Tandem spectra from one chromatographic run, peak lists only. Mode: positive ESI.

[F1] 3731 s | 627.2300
+++, >30% | 225.0421, 149.0443, 221.0834, 226.0422, 227.0384, 222.0839, 239.0939, 223.0800, 240.0945, 241.0908
++, 10-30% | 301.0580, 151.0412, 167.0547, 299.0601, 300.0615, 150.0433, 228.0398, 282.0517, 302.0589, 224.0818, 283.0470, 281.0498

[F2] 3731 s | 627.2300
+++, >30% | 610.1837
++, 10-30% | 371.1582, 297.0914, 372.1842, 221.0918, 296.0893, 222.0990, 370.1502, 223.0852, 295.1144, 608.8900, 446.1742
+, <10% | 298.1073, 520.1621, 369.1587, 571.5129, 445.2190, 444.2884, 224.1415, 341.3512, 519.1758

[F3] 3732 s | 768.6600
+++, >30% | 264.2678, 265.2711
++, 10-30% | 266.2741, 252.2677, 253.2711, 283.2814, 282.2782
+, <10% | 184.0727, 590.6121, 606.6063, 588.5969, 236.2363, 237.2397, 284.2844

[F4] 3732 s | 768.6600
+++, >30% | 587.7288, 588.6726, 264.2863, 265.2640, 605.6989
++, 10-30% | 586.7694, 606.6976, 589.6617, 590.6688
+, <10% | 266.2628, 604.7915, 709.6019, 575.7085, 576.7676

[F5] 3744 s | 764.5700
+++, >30% | 184.0727
++, 10-30% | 185.0762, 186.0768
+, <10% | 124.9993

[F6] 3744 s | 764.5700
+++, >30% | 184.0087
++, 10-30% | 185.0302, 579.6204, 623.6030, 746.7913
+, <10% | 186.1514, 378.3343, 745.9709, 491.5234, 747.7904, 387.3365, 706.7256, 575.6224, 704.8156, 578.6835

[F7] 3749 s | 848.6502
+++, >30% | 184.0268, 707.7158
++, 10-30% | 663.7507
+, <10% | 789.6757, 830.9323, 184.8686, 788.6407, 552.4834

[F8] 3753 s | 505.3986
+++, >30% | 487.5718
+, <10% | 151.1512, 379.4440, 123.1641, 193.2396, 137.1710, 417.3794, 281.3060, 459.3649, 407.3893, 431.5277, 475.5805, 341.3839, 125.1324, 235.2982, 309.3869, 165.1507

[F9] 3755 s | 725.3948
+++, >30% | 351.3889, 708.3186
++, 10-30% | 333.3819, 340.0439
+, <10% | 706.8604

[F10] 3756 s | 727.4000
+++, >30% | 710.4635, 351.3850, 352.3971, 353.4305, 709.6084
++, 10-30% | 708.8350, 340.0444, 333.3921, 341.1572, 342.0870
+, <10% | 670.7200, 707.4680, 669.7490

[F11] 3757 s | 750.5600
+++, >30% | 184.0627, 626.6890
++, 10-30% | 185.0517, 364.2954
+, <10% | 732.7137, 390.3983, 186.0285, 392.4375, 387.3702, 609.7205

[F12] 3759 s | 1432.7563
+++, >30% | 749.3188, 807.6061, 1012.1017, 672.0721, 808.7490, 829.8737, 627.7529, 1269.1256, 810.3810, 1200.2123, 905.0968, 823.9836, 797.2186, 839.9395, 637.6373, 1202.3964, 1415.5715, 1047.9131, 813.0055, 953.0148, 1302.3859, 1376.8517

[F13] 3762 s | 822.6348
+++, >30% | 184.0548
++, 10-30% | 681.7297, 763.7181, 779.7262
+, <10% | 526.4442, 804.9547, 762.7336, 184.8648

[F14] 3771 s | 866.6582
+++, >30% | 184.0428
++, 10-30% | 681.7454
+, <10% | 848.9296, 807.7006, 806.6476, 184.8661, 735.7900

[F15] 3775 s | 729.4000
+++, >30% | 711.7513, 712.5198, 352.4044, 390.3450, 612.7623, 710.7526
++, 10-30% | 669.6550, 351.3196, 391.4326, 342.0705, 334.4131, 597.7316, 670.5676
+, <10% | 392.4229, 354.4159, 333.3785, 343.1465, 697.7942, 184.0836, 671.7494, 474.7227, 598.7878

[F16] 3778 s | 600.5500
+++, >30% | 264.2508, 582.6599, 583.5811
++, 10-30% | 581.6998, 383.4276, 439.4761, 565.6249
+, <10% | 354.3922, 313.2976, 482.5526, 415.3033, 542.5583, 544.4894, 327.3630, 540.6375, 265.0828, 537.7682, 564.6323, 220.2137, 355.4316

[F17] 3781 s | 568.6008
+++, >30% | 550.7247, 300.3626, 549.7497, 551.7047, 268.3107, 267.3011
++, 10-30% | 296.3623

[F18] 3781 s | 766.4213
+++, >30% | 264.2678, 184.0728
++, 10-30% | 252.2677, 282.2784
+, <10% | 236.2365, 95.0852, 185.0768

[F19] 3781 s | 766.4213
+++, >30% | 586.6931, 625.6486, 264.3132
++, 10-30% | 604.7761, 588.7533, 749.6765, 748.7422
+, <10% | 723.6572, 184.1541, 378.4200, 707.7036, 406.3916, 641.7049, 574.7893, 747.8047, 367.4265, 668.5807, 642.6895, 709.7850, 587.4422

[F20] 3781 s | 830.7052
+++, >30% | 184.0726
++, 10-30% | 185.0761, 186.0768
+, <10% | 124.9995

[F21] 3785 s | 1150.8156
+++, >30% | 1133.0249, 548.4922, 524.4446, 627.7639
++, 10-30% | 922.9336, 1118.9154, 590.5338, 1132.3320, 896.6584, 724.8892, 701.7276, 528.3094, 811.8606, 1091.1600, 687.7153, 542.4735, 892.2257, 1073.0154, 1062.1759, 428.3739, 598.6569, 1029.0708

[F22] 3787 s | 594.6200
+++, >30% | 576.7629, 327.4058, 328.3983
++, 10-30% | 311.3779, 577.7286, 575.7939

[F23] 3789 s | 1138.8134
+++, >30% | 1121.1056, 1086.4087, 502.4277, 977.0958
++, 10-30% | 498.5314, 1102.9441, 650.7613, 843.1060, 547.4321, 844.8546, 533.5986, 491.3247, 1079.1278, 1095.2075, 889.0521, 529.4106, 534.3116, 1081.3860, 1083.0388, 796.7957, 593.3511, 778.8514

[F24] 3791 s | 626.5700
+++, >30% | 608.8115, 607.7739
++, 10-30% | 609.6738, 591.7069, 264.2766
+, <10% | 341.4135, 369.3407, 570.5619, 327.3029, 297.1226, 371.1115, 339.3816, 590.9104

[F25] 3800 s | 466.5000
+++, >30% | 448.5298, 298.3040, 408.4821
++, 10-30% | 447.5095, 394.4714, 449.3918

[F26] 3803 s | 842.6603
+++, >30% | 184.0433
++, 10-30% | 657.7109, 824.8962, 783.6627
+, <10% | 782.7805, 824.1122, 185.0208

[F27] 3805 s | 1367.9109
+++, >30% | 774.8372, 1350.2026, 999.8997, 1114.0336, 736.9247, 768.6138, 1334.0879
++, 10-30% | 1127.8885, 776.8535, 1087.5483, 617.6083, 994.9274, 1028.6227, 446.5040, 1336.5396, 1310.3458, 1040.1121, 674.4843, 742.9639, 772.7822, 773.7930, 804.8755

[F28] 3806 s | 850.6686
+++, >30% | 709.7355, 791.7303, 184.0331, 790.7491
+, <10% | 667.7084, 832.8981

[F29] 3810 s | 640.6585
+++, >30% | 622.7762
++, 10-30% | 538.6675, 524.6505
+, <10% | 552.6847, 566.7080, 454.5503, 604.7206, 580.7603, 312.3703, 506.7861

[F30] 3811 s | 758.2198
+++, >30% | 299.0612, 359.0279, 149.0446, 281.0507, 415.0358, 184.0729, 355.0692, 341.0173, 221.0838, 225.0424
++, 10-30% | 239.0943, 429.0880, 344.9757, 167.0551, 285.0091
+, <10% | 475.0023, 326.9648, 503.1062, 223.0630, 400.9840, 147.0653, 295.1023

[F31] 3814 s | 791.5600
+++, >30% | 606.6283, 184.0178
++, 10-30% | 605.7781
+, <10% | 185.0154, 773.8516, 650.6274, 667.6260, 186.0888

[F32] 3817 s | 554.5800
+++, >30% | 537.6162, 201.0879, 536.6440
++, 10-30% | 519.5793, 173.0698, 535.7171
+, <10% | 219.1606, 255.3074, 286.2498, 243.2341, 270.3400, 499.4368, 145.1509, 309.3714, 283.2878, 518.6188, 508.6610

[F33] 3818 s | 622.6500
+++, >30% | 604.7391
+, <10% | 605.6857

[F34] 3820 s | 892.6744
+++, >30% | 183.9967
++, 10-30% | 874.8297, 707.7252, 761.7183, 833.7109
+, <10% | 832.8760, 873.8954, 760.7404, 834.7980, 810.8676, 606.6505, 860.8311, 875.8494, 709.7168, 309.2504, 857.8684, 184.9075, 856.7565, 522.7181

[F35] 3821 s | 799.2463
+++, >30% | 659.8274, 184.1054
++, 10-30% | 781.9231, 741.6702
+, <10% | 740.8197, 757.6205, 739.9460, 547.5145, 649.7306, 185.0506, 738.9122, 223.1031

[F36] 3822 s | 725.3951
+++, >30% | 351.3677, 708.5150, 707.8441
++, 10-30% | 333.3663, 340.0262, 706.6741, 364.2784
+, <10% | 669.6946, 666.7271, 365.4172, 627.7189, 361.3185, 608.8154

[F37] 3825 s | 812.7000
+++, >30% | 753.6528, 794.9032, 627.7189, 184.0611
++, 10-30% | 671.7552, 632.8264, 650.7921, 605.7556
+, <10% | 725.6874, 629.7187, 714.6715, 208.1721, 756.7810, 689.7539, 184.8862, 755.8148

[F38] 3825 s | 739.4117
+++, >30% | 365.3715, 722.2842, 370.4171
++, 10-30% | 347.3618, 339.9944, 608.7569, 720.9644
+, <10% | 683.5747

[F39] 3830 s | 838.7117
+++, >30% | 779.6539, 653.6345
++, 10-30% | 820.8435, 184.0225, 791.6945, 655.7620
+, <10% | 697.6682, 761.7118, 658.8179

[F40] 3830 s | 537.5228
+++, >30% | 519.9816, 281.2272, 282.2250
++, 10-30% | 504.1918, 518.5703, 225.1931, 297.2571
+, <10% | 263.2603, 299.2639, 268.3259, 169.1879, 508.6790, 155.1265, 283.3189, 501.5807, 141.0654, 239.2915, 183.1822, 284.2527, 127.1050

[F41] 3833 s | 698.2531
+++, >30% | 221.0837, 225.0423, 239.0942, 149.0445, 299.0611, 295.1024, 281.0506
++, 10-30% | 369.1210, 167.0551, 355.0689
+, <10% | 313.1129, 311.2937, 207.0315, 312.2971, 147.0652, 227.0216, 209.0107, 359.0278

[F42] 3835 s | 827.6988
+++, >30% | 184.0567, 809.8319, 686.7874
+, <10% | 184.8026, 768.7289, 685.7736

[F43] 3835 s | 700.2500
+++, >30% | 225.0421, 149.0443, 221.0835, 239.0940, 299.0609, 227.0381
++, 10-30% | 167.0549, 223.0799, 226.0424, 301.0581, 281.0501, 222.0839, 300.0608, 241.0907, 240.0946, 283.0473, 151.0409, 150.0432
+, <10% | 282.0507, 207.0316, 169.0510, 295.1023

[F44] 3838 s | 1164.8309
+++, >30% | 1147.2374, 978.7518, 538.4255
++, 10-30% | 554.5459, 1105.1962, 582.3896, 556.4261, 544.4373, 562.5232, 548.5353, 1047.0195, 1133.0670, 681.5629, 754.0330, 911.0387, 537.6277, 715.7174, 490.6524, 628.5313, 882.9508, 882.3171, 590.4595

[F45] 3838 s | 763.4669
+++, >30% | 184.0726
++, 10-30% | 185.0763, 186.0769, 640.5994
+, <10% | 124.9994

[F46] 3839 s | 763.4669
+++, >30% | 408.4584, 184.0759, 747.5614, 746.8267
++, 10-30% | 640.7612, 185.0578, 322.0777, 389.4750, 745.8295, 623.6565
+, <10% | 507.2907, 323.1348, 579.7299, 186.0744, 283.1511, 433.2266, 378.3631, 508.2255, 282.1957, 406.7004, 509.2166

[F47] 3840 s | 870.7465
+++, >30% | 184.0726
++, 10-30% | 264.2676, 185.0763
+, <10% | 186.0769, 124.9994

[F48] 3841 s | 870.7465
+++, >30% | 794.8248, 812.8322
++, 10-30% | 632.7761, 650.7446
+, <10% | 811.9260, 852.9304, 795.5891, 685.7491

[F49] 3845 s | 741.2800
+++, >30% | 723.8726, 609.8186, 722.8400
++, 10-30% | 724.7556, 681.7159, 608.8438, 705.7137, 683.7670, 600.7394, 709.7544, 610.8851
+, <10% | 678.8851, 624.9065, 614.0579, 684.8391, 682.5629, 614.8355, 685.7091, 643.7777, 599.7624, 657.7510, 698.4669

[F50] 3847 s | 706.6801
+++, >30% | 184.0965, 648.6910, 688.8290, 630.7598, 580.5067, 579.5136, 689.8087, 565.6492
++, 10-30% | 687.8199, 671.9055
+, <10% | 646.7788, 393.3451, 671.0527, 521.6931, 649.5693, 520.8276, 185.0598, 505.6881, 453.2794, 660.8582, 650.5277, 670.0485

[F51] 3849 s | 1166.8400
+++, >30% | 1149.0229
++, 10-30% | 1107.0942, 1135.2480, 1131.0900, 1111.0188, 1002.3735, 557.4415, 556.5778, 1149.8110, 654.0110, 558.5976, 648.7018, 606.5830, 1048.9679
+, <10% | 1011.1211, 978.0254, 518.3220, 570.5402, 1109.1307, 1142.3999, 844.5878, 531.5394

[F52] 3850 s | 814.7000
+++, >30% | 184.0869, 796.9272
++, 10-30% | 629.7126, 185.0506
+, <10% | 673.7728, 796.3027, 634.8300, 797.6962

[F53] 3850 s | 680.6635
+++, >30% | 662.7700, 663.7683, 622.7530
++, 10-30% | 624.5027, 593.7107, 604.7310, 407.3832, 383.3650, 575.6825, 661.9539
+, <10% | 644.7994, 381.3587, 623.7049, 409.5007, 645.7141, 617.7588, 519.6713, 627.2573, 603.7528, 621.6369, 380.4203, 619.8168

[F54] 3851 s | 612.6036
+++, >30% | 264.2867
+, <10% | 594.7416, 366.4409, 593.6854, 357.0911, 265.1187

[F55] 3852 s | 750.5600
+++, >30% | 184.0690, 732.7291, 364.3318
++, 10-30% | 185.1142, 390.3666, 387.4164, 392.3741
+, <10% | 626.7948, 731.8887, 741.6094, 186.0962, 478.6617, 361.4171, 609.6941, 733.7003, 365.2964, 359.3558, 518.7601, 718.8394, 690.8741

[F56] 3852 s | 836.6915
+++, >30% | 654.6136, 778.6056, 836.6834
++, 10-30% | 146.9813, 184.0727

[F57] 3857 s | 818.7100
+++, >30% | 184.0728, 185.0763
++, 10-30% | 186.0770
+, <10% | 124.9995

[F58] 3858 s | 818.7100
+++, >30% | 184.0808, 800.8563, 185.0663
++, 10-30% | 186.0762
+, <10% | 759.7086

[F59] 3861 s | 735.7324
+++, >30% | 184.0236, 594.6915
++, 10-30% | 717.8153, 184.9908, 716.8608, 648.6029, 718.7560
+, <10% | 630.8196, 677.7035, 593.7521, 675.7605, 679.6490, 550.7466, 700.8787, 676.8221, 689.7571

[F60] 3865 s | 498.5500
+++, >30% | 479.7812
++, 10-30% | 269.4118, 268.4397, 297.4611

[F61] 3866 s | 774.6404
+++, >30% | 184.0919, 633.7561
++, 10-30% | 756.8260
+, <10% | 633.0170, 390.3668, 755.9601

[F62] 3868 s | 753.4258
+++, >30% | 379.4302, 736.3333, 361.4426
++, 10-30% | 340.0604
+, <10% | 697.7343

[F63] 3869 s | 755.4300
+++, >30% | 379.3831, 737.9230, 381.4340, 738.5576, 380.4092, 361.3715, 698.6315
++, 10-30% | 736.7031, 363.3883, 699.6143, 362.3703, 695.6698, 696.5811, 342.0063, 340.0184, 614.6918
+, <10% | 341.1269, 697.6014, 712.7428, 572.6176, 695.0334, 571.5705

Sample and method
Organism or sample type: Homo sapiens
Mass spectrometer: LTQ Orbitrap Velos
Study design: Lipidomics of primary human lung fibroblasts infected with recombinant MERS coronavirus (icMERS-CoV) or mock-infected, sampled over a 0 to 48 h time course. The design aims to capture host lipid responses to infection.
Sample: treatment: icMERS-CoV infection; material: primary lung fibroblasts; time: 24 h; method: lipidomics LC-MS/MS, HSST3 column, positive mode
Study: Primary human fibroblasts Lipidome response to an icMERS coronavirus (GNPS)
